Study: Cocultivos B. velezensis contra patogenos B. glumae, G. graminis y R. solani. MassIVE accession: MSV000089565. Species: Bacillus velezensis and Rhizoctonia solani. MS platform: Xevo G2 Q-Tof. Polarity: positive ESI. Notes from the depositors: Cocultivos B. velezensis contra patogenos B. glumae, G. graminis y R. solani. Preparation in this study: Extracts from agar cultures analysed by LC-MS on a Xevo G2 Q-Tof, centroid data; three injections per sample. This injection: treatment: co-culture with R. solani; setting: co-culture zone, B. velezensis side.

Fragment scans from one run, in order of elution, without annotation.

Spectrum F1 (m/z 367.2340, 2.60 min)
[105.0734/999 129.0742/727 141.0722/679 143.0870/679 117.0727/670 91.0579/668 155.0896/661 131.0893/614 167.0899/555 153.0743/520 181.1060/485 183.1194/482 179.0897/445 166.0818/421 165.0731/409 178.0819/399 103.0586/390 115.0565/385 154.0804/382 168.0932/366 193.1071/360 159.1237/336 169.1048/320 157.1046/312 79.0571/304 118.0770/294 128.0673/290 195.1212/288]

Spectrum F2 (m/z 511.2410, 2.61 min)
[407.2272/999 408.2320/200 363.2009/133 217.1292/67 145.1062/45 91.0603/39 129.0765/33 364.1987/30 213.0909/28 155.0891/28 95.0908/28 131.0882/28 105.0738/27 143.0851/24 117.0703/21 93.0754/21 328.3207/20 181.1069/20 167.0878/19 115.0577/19 141.0783/19 147.0846/17 389.2213/17 77.0395/16 205.1006/16 388.0724/16 91.0535/16 151.1488/15]

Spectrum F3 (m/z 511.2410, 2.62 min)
[407.2260/999 408.2310/280 363.2088/122 117.0746/63 217.1156/60 91.0566/54 217.1272/53 156.0896/52 145.0999/46 131.0944/42 181.1011/39 219.1178/39 93.0789/38 222.1393/37 105.0715/35 195.1276/34 389.2143/32 95.0960/31 167.0900/31 378.1696/31 114.0884/30 243.1128/27 128.0693/27 259.0922/25 192.1026/24 133.1008/24 161.1341/24 217.1334/24]

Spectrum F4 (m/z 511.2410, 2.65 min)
[407.2256/999 408.2271/360 264.9832/309 129.0732/173 107.0839/136 95.0925/124 216.1520/115 158.1085/113 363.1939/93 217.1304/87 121.1036/71 388.0547/60 236.1624/56 171.1274/53 295.2033/53 127.0700/49 181.1059/49 117.0726/47 133.1088/47 145.1119/47 147.0834/47 234.0873/47 194.1121/45 363.2188/45 131.0897/44 157.0752/44 272.0065/44 322.2281/44]

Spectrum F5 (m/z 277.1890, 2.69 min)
[133.9155/999 179.1123/909 235.1730/841 132.9069/679 149.9109/366 195.9108/354 180.1137/273 123.0507/248 217.1620/245 150.9204/218 168.9249/192 236.1813/184 201.0503/170 131.0898/150 129.0780/139 91.0601/131 95.0916/123 107.0568/120 105.0721/118 95.0566/109 134.9194/95 143.0923/92 183.1260/89 109.1080/86 219.1414/76 153.0763/75 167.9265/75 103.0586/64]

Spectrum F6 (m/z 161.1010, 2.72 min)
[131.0530/999 146.0750/606 105.0733/579 115.0581/492 145.0688/491 103.0577/462 121.0681/428 91.0580/402 77.0418/381 127.0570/289 128.0641/248 117.0721/231 132.0598/124 118.0812/101 79.0568/97 116.0608/91 104.0624/68 106.0743/64 102.0505/61 93.0741/51 144.0649/50 129.0744/41 92.0610/36 133.1047/35 147.0805/35 91.1092/33 65.0404/32 133.0608/28]

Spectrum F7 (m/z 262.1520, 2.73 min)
[246.1184/999 247.1247/319 262.1505/244 187.1040/143 203.1353/140 186.0970/134 232.1001/123 188.1104/40 248.1298/36 146.1003/36 172.0797/30 145.0928/26 202.1319/25 144.0838/24 233.1066/23 173.0865/22 206.0882/22 117.0723/17 146.0651/17 145.0699/16 160.1149/15 205.0795/14 131.0747/14 148.0794/13 200.1096/12 204.1410/12 106.0686/11 160.0819/11]

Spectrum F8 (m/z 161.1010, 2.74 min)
[131.0529/999 145.0696/588 103.0573/586 105.0732/524 77.0422/519 146.0769/484 91.0582/449 121.0684/432 115.0575/409 128.0644/323 117.0724/318 127.0577/259 116.0639/130 132.0566/115 79.0584/111 129.0743/82 161.0992/78 106.0768/73 133.1058/71 102.0493/68 107.0530/47 93.0751/46 118.0723/42 147.0790/42 78.0453/38 144.0605/32 122.0735/28 126.0510/27]

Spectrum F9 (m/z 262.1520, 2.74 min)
[246.1183/999 262.1501/312 247.1253/296 203.1357/151 232.1028/145 187.1036/140 186.0959/122 146.1019/49 202.1279/48 188.1096/43 248.1265/35 206.0867/34 172.0809/33 173.0896/24 233.1021/24 205.0788/24 145.0683/23 145.0919/21 204.1393/20 144.0847/16 147.0669/14 91.0563/14 160.1156/14 117.0719/13 200.1116/11 132.0817/10]

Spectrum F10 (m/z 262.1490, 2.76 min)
[246.1189/999 247.1244/333 262.1501/240 187.1031/149 203.1364/149 232.1028/134 186.0943/127 146.0999/40 248.1283/35 145.0652/34 202.1268/30 188.1106/28 160.1131/28 206.0869/26 205.0774/26 173.0880/24 172.0802/23 204.1385/18 146.0661/16 131.0767/14 147.0779/14 145.0895/13 233.1062/11]

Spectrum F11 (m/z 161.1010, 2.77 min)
[131.0542/999 103.0564/917 145.0685/845 115.0576/615 121.0690/610 146.0759/592 128.0653/590 105.0751/582 91.0581/547 77.0420/520 117.0734/423 127.0584/380 161.1008/176 132.0585/158 129.0723/142 131.0832/131 116.0637/124 104.0612/114 102.0488/110 79.0565/99 133.1031/83 78.0467/77 118.0753/74 107.0511/64 106.0769/63 144.0612/62 147.0813/59 93.0736/55]

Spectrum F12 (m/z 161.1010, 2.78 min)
[131.0529/999 145.0700/627 103.0573/521 77.0412/512 91.0579/512 128.0656/500 105.0720/445 121.0685/368 117.0719/319 146.0761/310 115.0580/280 127.0589/172 132.0580/146 118.0784/109 104.0609/105 79.0570/96 102.0503/86 106.0773/85 129.0675/83 116.0648/73 133.1096/71 78.0446/57 159.0842/56 161.0982/56 119.0539/52 143.0937/40 122.0704/34 133.0681/33]

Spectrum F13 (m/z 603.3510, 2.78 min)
[380.2290/999 288.1618/203 330.1674/150 603.3528/144 204.1023/122 289.1656/121 585.3472/96 381.2340/80 331.1802/76 511.2887/72 172.0829/64 347.2795/60 378.2515/55 121.0681/51 382.2356/51 330.1834/48 204.1144/44 313.2097/44 493.2958/39 242.0755/38 338.1477/37 418.2256/35 308.1718/35 423.2389/34 357.2256/30 243.1294/30 266.1533/29 422.2252/28]

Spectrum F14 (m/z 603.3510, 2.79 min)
[380.2275/999 381.2344/247 204.1025/227 603.3523/217 288.1646/159 585.3275/140 330.1749/106 511.2820/86 422.2458/84 356.1759/67 378.2410/65 379.2154/64 144.1017/63 176.0715/61 172.0755/60 512.2765/60 266.1595/57 347.2170/56 111.0320/44 194.1253/43 273.1773/43 382.2321/42 289.1687/39 294.1440/39 294.2761/39 304.1739/36 367.2022/36 200.0737/34]

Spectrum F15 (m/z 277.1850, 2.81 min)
[132.9070/999 179.1111/718 235.1750/706 133.9150/557 219.1426/261 149.9084/243 150.9186/218 236.1826/170 167.9231/156 201.0508/147 142.0788/142 168.9332/123 163.0787/119 117.0726/111 123.0501/78 103.0537/73 127.0524/71 95.0025/68 91.0615/67 141.0749/63 217.1611/63 150.0390/58 277.1846/58 180.1125/57 166.0610/51 188.1147/47 154.0869/46 131.0857/43]

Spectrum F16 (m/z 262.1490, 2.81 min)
[246.1161/999 247.1270/389 262.1490/370 203.1333/301 232.1016/243 186.0989/164 187.1067/108 108.0504/70 131.0778/68 145.0902/64 160.1127/58 188.1039/58 203.1091/56 173.0880/49 170.0684/45 174.0899/38 206.0765/37 121.0298/34 160.0734/34 134.9301/33 248.1200/29 129.0734/28 133.0539/26 197.0879/26 202.1172/26 205.0733/26 233.1057/26 121.0759/25]

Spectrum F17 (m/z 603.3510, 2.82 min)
[380.2253/999 288.1580/401 381.2265/184 603.3471/170 204.1019/121 422.2466/121 330.1729/109 467.2876/108 286.1791/106 511.2915/86 585.3302/77 289.1611/70 493.2716/62 353.1607/62 512.3005/50 373.2090/45 422.3131/44 284.1479/42 131.0784/39 347.1940/38 268.1268/34 280.1460/34 425.2158/34 227.0904/33 342.0201/26 144.0948/25 174.9750/24 235.1462/24]

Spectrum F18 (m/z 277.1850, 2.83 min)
[133.9139/999 132.9101/779 149.9103/771 150.9212/373 167.9263/353 151.9220/273 179.1124/262 235.1705/146 129.0728/125 105.0764/105 116.0677/84 218.9383/84 165.0783/82 180.1137/82 90.0478/81 134.9166/81 180.9252/72 149.0937/62 189.0684/59 65.0434/58 275.0146/56 150.0606/55 171.0383/50 236.1908/50 169.9242/49 167.9980/47 219.1857/47 135.9176/46]

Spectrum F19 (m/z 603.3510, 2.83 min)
[380.2285/999 288.1689/190 330.1765/179 603.3517/160 381.2256/159 204.1037/120 289.1653/100 330.2836/91 511.2755/82 585.3625/71 219.1301/55 142.9438/54 309.1672/50 132.0414/49 302.1941/49 422.2272/49 541.3581/49 378.2583/46 136.1173/46 379.2429/40 397.2746/40 208.0907/38 524.8837/37 228.1053/34 519.8406/32 563.3673/32 171.1009/32 256.1292/32]

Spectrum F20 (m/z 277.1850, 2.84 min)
[133.9160/999 132.9091/911 149.9139/867 150.9182/579 179.1099/283 219.1461/237 134.9123/228 198.9387/207 151.9180/176 167.9144/167 235.1669/160 229.8382/132 133.1022/123 235.1808/121 169.9266/114 217.1625/99 201.0318/94 195.1248/88 195.9238/72 155.0900/68 163.0826/66 113.9694/64 116.0601/64 95.0476/57 201.0538/57 52.0290/55 131.0906/55 144.0586/55]

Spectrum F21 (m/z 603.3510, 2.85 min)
[380.2308/999 381.2298/358 288.1621/335 330.1778/222 603.3447/152 331.1691/131 184.1220/122 136.1144/119 511.2893/107 368.1905/103 349.7251/98 225.1296/96 142.9556/95 197.0945/84 298.1684/79 512.2726/77 326.2003/74 585.3488/72 422.2316/67 164.1061/62 364.2057/62 105.0763/60 205.1036/60 260.0964/59 586.3568/59 541.3550/57 232.0951/52 327.1402/52]

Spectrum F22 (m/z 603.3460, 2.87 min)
[380.2249/999 288.1628/335 273.1842/185 511.2765/179 603.3536/176 381.2281/162 493.2841/133 142.9540/125 511.3207/117 204.1079/109 321.1745/96 378.2490/96 330.1717/93 422.2342/91 585.3292/76 314.1360/66 130.0711/63 162.0974/63 216.1130/57 284.1634/55 186.0990/52 288.2682/50 289.1643/49 387.2227/47 94.0702/46 172.0754/44 205.1221/43 144.0893/40]

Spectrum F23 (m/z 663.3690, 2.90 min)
[663.3707/999 365.1283/44 501.3184/35 421.1337/32 366.1092/26 478.7043/20 259.0811/19 365.0940/19 500.2232/18 182.1248/17 365.1620/14 633.6024/11 209.1622/10 503.3093/10 119.0845/10 363.1032/9 194.0570/9 661.4543/9 225.1356/9 202.0968/8 195.0788/8 219.1137/8 368.2463/7 422.1432/7 433.2347/7 502.3085/7 545.9918/7 210.1289/7]

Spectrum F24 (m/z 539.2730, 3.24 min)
[407.2282/999 408.2280/462 349.1910/212 233.2104/141 213.0957/118 169.1012/113 121.0690/91 118.0760/84 485.7693/79 241.8996/76 390.2319/73 409.2503/70 154.0865/65 145.0730/63 143.0907/62 209.0994/60 238.1825/57 454.0118/57 182.0788/50 124.0439/45 173.0987/45 151.0806/44 213.1417/44 465.7619/44 167.0923/42 107.0878/41 117.0791/41 205.1136/41]

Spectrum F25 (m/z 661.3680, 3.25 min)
[661.3644/999 331.1787/10 155.0722/8 199.1000/7 501.3077/7 271.1542/6 243.1276/6 419.2359/5]

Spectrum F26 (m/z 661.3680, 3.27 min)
[661.3682/999 501.3140/13 199.0986/10 155.0716/8 509.9515/7 171.0627/6 435.2282/6 331.1846/6 259.1168/5 185.0795/5 271.1546/5]

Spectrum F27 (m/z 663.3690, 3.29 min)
[663.3680/999 501.3176/45 423.1413/11 293.6998/10 379.1438/10 186.0882/10 661.3527/7 288.1502/5]

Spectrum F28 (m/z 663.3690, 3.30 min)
[663.3697/999 501.3046/31 502.3210/10 558.2950/8 303.1506/7 421.1604/7 419.2630/6 259.0815/6]

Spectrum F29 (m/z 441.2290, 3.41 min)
[441.2321/999 111.0483/183 156.0805/118 255.8630/102 83.0156/77 98.0408/75 298.3600/70 145.1109/53 142.0693/50 132.1064/49 192.0975/44 216.9270/39 127.0372/38 243.1245/35 338.1890/34 84.0869/31 227.0837/30 127.0462/29 420.2985/28 107.0845/27 111.0853/27 119.0813/27 215.0959/27 274.1733/27 128.0449/25 179.0777/25 328.8184/25 361.8374/25]

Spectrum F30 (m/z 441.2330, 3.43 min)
[441.2346/999 347.8249/150 167.0867/114 199.0976/110 309.2900/107 84.0077/90 98.0282/87 113.0662/68 282.9221/55 360.8271/51 128.0842/45 289.1513/43 88.0238/39 91.0575/39 113.0478/39 171.0701/38 249.8434/38 98.0385/37 176.8765/35 330.8321/35 392.0201/35 147.0831/33 153.0667/33 208.1128/33 261.8992/33 112.0633/32 173.1390/32 365.8420/32]
